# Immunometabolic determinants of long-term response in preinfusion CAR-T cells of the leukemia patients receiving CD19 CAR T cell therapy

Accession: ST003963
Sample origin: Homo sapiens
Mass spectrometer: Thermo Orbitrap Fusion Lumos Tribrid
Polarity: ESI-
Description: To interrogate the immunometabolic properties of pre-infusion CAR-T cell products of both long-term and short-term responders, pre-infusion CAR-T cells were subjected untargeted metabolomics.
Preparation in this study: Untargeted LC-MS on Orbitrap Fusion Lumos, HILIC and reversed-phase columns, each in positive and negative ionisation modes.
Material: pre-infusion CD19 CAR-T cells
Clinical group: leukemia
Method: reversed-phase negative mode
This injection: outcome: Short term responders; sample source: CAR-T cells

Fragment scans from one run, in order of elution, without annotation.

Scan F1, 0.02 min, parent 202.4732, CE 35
178.2904 999
111.2450 385
64.1893 361
52.2202 348
72.1986 346
139.0026 340
107.3879 339
151.7160 331
83.1211 328
57.5448 325
53.9746 319
114.1096 314

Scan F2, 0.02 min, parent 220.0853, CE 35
149.6277 999
149.6345 701
149.6206 637
149.6142 476
149.6408 420
178.2909 326
149.6472 316
149.6081 307
92.8664 252
149.5956 249
67.0791 212
138.7042 210
60.6978 205
149.6535 203
198.6096 198
133.3763 195
168.2546 194
64.8095 182

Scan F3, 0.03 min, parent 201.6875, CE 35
178.2940 999
177.7921 641
178.2864 602
121.2910 523
127.4603 508
52.1609 503
73.3170 478
53.4423 470
59.0326 450
143.2463 449
67.6998 449
78.2053 441
59.4753 438
184.8660 427
65.5270 412
78.5248 404
140.5178 395

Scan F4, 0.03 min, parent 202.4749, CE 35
99.9367 999
127.9316 838
114.9485 540
114.9851 215
119.9325 181
150.9734 162
91.0451 160

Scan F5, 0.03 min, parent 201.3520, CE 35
99.9368 999
127.9319 524
157.9426 212
110.9697 181
177.1582 164
116.9481 150
117.0796 147
191.9872 132
192.2461 128

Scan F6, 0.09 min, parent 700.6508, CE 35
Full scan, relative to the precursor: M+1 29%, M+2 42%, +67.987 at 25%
146.9394 999
102.9492 814
190.9296 328
408.7905 193
308.8106 112
352.8012 94
364.8008 86
498.7319 68
218.8695 65
174.8793 50
554.7249 47
262.8046 42

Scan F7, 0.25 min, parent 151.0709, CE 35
106.0771 999
88.0666 966
86.0510 352
151.0703 330
109.0404 40

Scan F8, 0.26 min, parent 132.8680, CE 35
132.8672 999
115.9201 253
100.9331 166
99.9253 42
87.0085 38
84.8660 21
57.9528 21
126.8713 20
112.8869 19
96.9081 17

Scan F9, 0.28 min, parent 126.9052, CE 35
126.9045 999
83.0499 48
55.0186 34
57.0342 17

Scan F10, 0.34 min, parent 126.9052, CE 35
126.9044 999
83.0498 36
99.0194 19
55.0185 15
81.0340 13
50.9841 12
59.9005 11

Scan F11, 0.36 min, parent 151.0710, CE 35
88.0666 999
106.0772 924
86.0510 377
151.0703 317
123.0447 56
107.0498 45

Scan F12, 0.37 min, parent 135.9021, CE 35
91.9116 999
108.0451 635
66.0095 550
108.0394 458
65.0142 452
91.0582 345
89.0239 330
120.8691 311
78.0307 310
104.9375 301
87.0826 294
55.9533 280

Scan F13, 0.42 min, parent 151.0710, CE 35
88.0667 999
106.0772 810
151.0704 330
86.0510 292
109.0406 40

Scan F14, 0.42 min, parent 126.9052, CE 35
126.9047 999
83.0500 37
55.0187 27
75.0367 16
70.9060 16
75.0397 15
66.9682 14

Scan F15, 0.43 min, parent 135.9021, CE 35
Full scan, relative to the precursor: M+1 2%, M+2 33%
91.9119 999
99.9254 827
108.0451 673
65.0142 630
66.0095 611
108.0393 574
89.0241 438
57.0427 392
91.0583 364
116.1242 359
116.1148 316

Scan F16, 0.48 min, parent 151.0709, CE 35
88.0667 999
106.0773 936
151.0704 342
86.0511 334
88.9877 43
109.0403 40

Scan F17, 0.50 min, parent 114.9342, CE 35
97.9310 999
114.9337 805
71.0499 40

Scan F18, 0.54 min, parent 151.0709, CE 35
88.0666 999
106.0771 887
151.0702 341
86.0509 338
133.0593 45
88.9876 41

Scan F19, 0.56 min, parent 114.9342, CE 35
97.9309 999
114.9335 890

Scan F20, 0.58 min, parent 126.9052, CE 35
126.9045 999
83.0499 46
55.0186 29

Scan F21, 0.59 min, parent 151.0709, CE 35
88.0666 999
106.0771 906
86.0509 337
151.0701 331
109.0402 41

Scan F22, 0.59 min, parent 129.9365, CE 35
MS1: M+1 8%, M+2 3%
61.9880 999
58.0296 489
88.0402 447
86.0609 357

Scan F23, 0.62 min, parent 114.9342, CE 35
97.9309 999
114.9336 839

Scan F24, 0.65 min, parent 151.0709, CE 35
88.0666 999
106.0771 875
151.0702 333
86.0510 300
107.0499 43

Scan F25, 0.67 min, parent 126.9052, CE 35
126.9046 999
83.0500 43
55.0186 33
73.9597 16
67.9712 14

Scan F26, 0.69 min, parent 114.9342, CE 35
97.9308 999
114.9335 789

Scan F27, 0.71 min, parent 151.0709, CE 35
88.0667 999
106.0772 920
86.0510 378
151.0703 275
107.0500 48
88.9878 40

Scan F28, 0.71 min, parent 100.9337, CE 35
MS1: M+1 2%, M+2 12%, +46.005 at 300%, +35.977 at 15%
100.9332 999
83.9305 398
57.0342 182
55.0186 24
73.0292 18

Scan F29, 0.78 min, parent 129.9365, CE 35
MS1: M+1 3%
61.9880 999
86.0609 728
88.0402 725
58.0296 671
83.9305 638
101.9410 508
92.9557 447
85.9460 438
76.0361 419
108.1374 349
69.9330 323

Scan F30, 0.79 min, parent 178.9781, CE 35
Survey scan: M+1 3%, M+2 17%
134.9874 999
90.9977 745
178.9773 128
88.9877 113
122.9586 86
150.9537 82
94.9929 47

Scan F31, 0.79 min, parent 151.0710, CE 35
88.0667 999
106.0773 946
86.0510 359
122.9517 319
151.0704 312
94.9568 150
106.9927 50

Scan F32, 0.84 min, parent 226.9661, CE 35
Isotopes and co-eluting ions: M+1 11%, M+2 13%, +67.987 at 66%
130.9833 999
158.9783 529
102.9885 388
86.9935 94
114.9883 48
70.9986 41

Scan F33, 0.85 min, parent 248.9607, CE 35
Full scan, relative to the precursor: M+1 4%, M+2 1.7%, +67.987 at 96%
112.9853 999

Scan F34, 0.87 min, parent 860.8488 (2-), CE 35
248.9597 999
316.9469 689
452.9214 504
384.9342 414
180.9727 344
520.9083 342
588.8953 175
656.8830 82
724.8696 66
792.8568 59
860.8441 46

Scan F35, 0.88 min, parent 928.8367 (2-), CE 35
248.9597 999
316.9470 659
520.9086 473
384.9343 447
452.9216 399
588.8958 297
180.9728 288
656.8833 127
724.8702 73
928.8308 64
792.8578 63
860.8445 58

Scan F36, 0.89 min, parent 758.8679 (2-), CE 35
248.9599 999
316.9474 645
384.9347 337
180.9728 334
452.9221 260
520.9092 230
588.8966 216
656.8842 136
724.8712 104
792.8586 69
860.8456 40

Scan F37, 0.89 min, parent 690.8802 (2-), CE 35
248.9599 999
316.9472 649
384.9345 360
180.9728 350
452.9219 241
520.9089 219
588.8962 156
656.8837 79
178.2953 50
724.8702 42

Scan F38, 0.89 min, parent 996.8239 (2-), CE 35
248.9598 999
316.9471 727
452.9219 404
588.8962 386
384.9345 376
520.9089 373
180.9727 293
656.8839 187
724.8710 108
928.8328 86
792.8582 83
996.8188 82
1064.8064 79
860.8455 75
1132.7930 59

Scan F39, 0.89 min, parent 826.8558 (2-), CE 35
248.9598 999
316.9470 683
384.9344 368
180.9727 315
452.9217 281
520.9086 220
588.8959 217
656.8834 169
724.8707 150
792.8576 140
860.8444 103
928.8308 63

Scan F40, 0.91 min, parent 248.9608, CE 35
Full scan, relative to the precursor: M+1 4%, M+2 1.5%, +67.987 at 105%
112.9852 999

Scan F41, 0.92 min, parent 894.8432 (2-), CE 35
248.9599 999
316.9472 723
384.9346 428
180.9728 326
452.9220 312
520.9090 253
588.8965 224
792.8583 176
724.8710 167
860.8456 158
656.8840 145
928.8326 123
996.8191 81
1064.8058 63

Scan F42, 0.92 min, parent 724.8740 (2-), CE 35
248.9597 999
316.9470 779
384.9343 400
180.9726 384
452.9215 284
520.9085 116
588.8958 52

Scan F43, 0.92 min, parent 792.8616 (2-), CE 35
248.9597 999
316.9470 608
384.9344 494
180.9727 350
452.9216 334
520.9086 207
588.8958 111
656.8834 58
724.8705 45

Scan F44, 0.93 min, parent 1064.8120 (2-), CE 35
248.9598 999
316.9471 756
384.9344 407
520.9088 383
588.8961 346
452.9217 310
180.9727 282
656.8836 253
724.8705 168
792.8582 103
1064.8059 103
996.8185 95
1132.7924 87
860.8451 85
928.8318 81
1200.7805 76
1268.7667 58

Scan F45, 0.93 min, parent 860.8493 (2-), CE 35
248.9599 999
316.9472 703
452.9219 451
384.9346 375
180.9728 318
520.9090 306
588.8962 179
656.8839 82
724.8710 66
860.8454 58
792.8583 57

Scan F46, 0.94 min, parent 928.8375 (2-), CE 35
248.9598 999
316.9471 645
384.9344 445
520.9088 429
452.9218 363
180.9728 306
588.8960 264
656.8835 122
724.8709 69
792.8580 63
860.8452 60
928.8323 56
996.8189 49

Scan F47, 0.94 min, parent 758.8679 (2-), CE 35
248.9600 999
316.9474 694
418.8485 437
384.9348 381
180.9729 353
486.8359 322
622.8098 277
452.9222 257
520.9092 249
588.8966 213
334.8664 193
554.8223 183
402.8538 152
656.8846 150
350.8611 145
470.8411 132
690.7976 128
458.8411 119

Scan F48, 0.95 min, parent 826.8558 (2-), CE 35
248.9598 999
316.9470 722
418.8480 387
384.9344 360
180.9727 354
334.8661 339
452.9216 320
470.8406 316
402.8531 310
712.7786 303
486.8351 261
520.9088 245
458.8405 239
606.8152 232
588.8958 222
690.7939 219
538.8279 199
554.8211 196

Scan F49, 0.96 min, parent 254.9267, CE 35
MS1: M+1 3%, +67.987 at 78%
186.9386 999
78.9588 893
112.9853 72

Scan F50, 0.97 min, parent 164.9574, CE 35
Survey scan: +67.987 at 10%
96.9691 999
78.9587 962

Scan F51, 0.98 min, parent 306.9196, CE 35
94.9246 999
92.9276 458
78.9588 246
260.8908 163
96.9218 150
186.8650 116
262.2507 106
201.0509 100
227.0045 100
133.9004 86

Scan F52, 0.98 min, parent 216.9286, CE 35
96.9692 999
78.9587 789
198.9176 60

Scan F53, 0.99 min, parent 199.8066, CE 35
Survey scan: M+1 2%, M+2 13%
162.8385 999
164.8353 927
199.8042 499

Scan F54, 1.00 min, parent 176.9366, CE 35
78.9587 999
158.9249 167
176.9353 93

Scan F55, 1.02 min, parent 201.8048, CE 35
164.8354 999
201.8013 357
166.8325 303

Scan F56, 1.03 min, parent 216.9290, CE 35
96.9692 999
78.9587 891
198.9174 57

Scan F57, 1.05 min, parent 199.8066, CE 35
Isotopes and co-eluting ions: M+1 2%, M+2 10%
162.8387 999
164.8355 921
199.8044 496

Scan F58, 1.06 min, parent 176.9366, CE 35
78.9586 999
158.9248 172
176.9352 97

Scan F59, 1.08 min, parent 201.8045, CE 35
164.8355 999
201.8013 340
166.8325 313

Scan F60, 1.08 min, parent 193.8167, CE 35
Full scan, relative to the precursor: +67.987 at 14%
158.8461 999
193.8149 233

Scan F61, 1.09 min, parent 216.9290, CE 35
96.9692 999
78.9587 852
198.9173 53

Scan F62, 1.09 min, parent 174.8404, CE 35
174.8391 999
116.9281 416
99.9255 66
78.9587 37

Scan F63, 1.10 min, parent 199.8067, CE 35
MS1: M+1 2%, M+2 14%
162.8390 999
164.8358 907
199.8046 519

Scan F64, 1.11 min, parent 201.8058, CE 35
164.8354 999
166.8324 310

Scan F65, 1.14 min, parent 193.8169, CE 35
158.8464 999
193.8152 261

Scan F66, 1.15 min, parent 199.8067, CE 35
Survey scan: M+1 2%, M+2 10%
162.8384 999
164.8353 914
199.8042 475

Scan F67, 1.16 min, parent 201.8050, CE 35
164.8358 999
201.8016 333
166.8328 323

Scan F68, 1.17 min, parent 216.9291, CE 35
96.9693 999
78.9587 870
116.9282 110
199.8505 103
126.8733 49
198.9176 40

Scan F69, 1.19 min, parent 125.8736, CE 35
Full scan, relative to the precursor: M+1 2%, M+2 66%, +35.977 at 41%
125.8728 999
55.0187 95

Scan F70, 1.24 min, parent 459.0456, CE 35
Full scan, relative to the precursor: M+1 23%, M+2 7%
116.9281 999

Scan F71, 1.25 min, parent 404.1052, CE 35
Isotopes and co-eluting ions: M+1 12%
122.9566 999
348.8777 994
390.0739 829
86.0340 731

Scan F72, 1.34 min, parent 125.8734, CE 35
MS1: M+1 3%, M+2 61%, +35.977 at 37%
125.8728 999
78.9589 259

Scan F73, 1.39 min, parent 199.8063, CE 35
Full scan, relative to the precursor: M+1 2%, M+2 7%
162.8385 999
164.8354 922
199.8043 489
93.9087 55

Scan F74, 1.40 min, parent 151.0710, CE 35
88.0667 999
106.0772 941
86.0510 361
151.0703 293
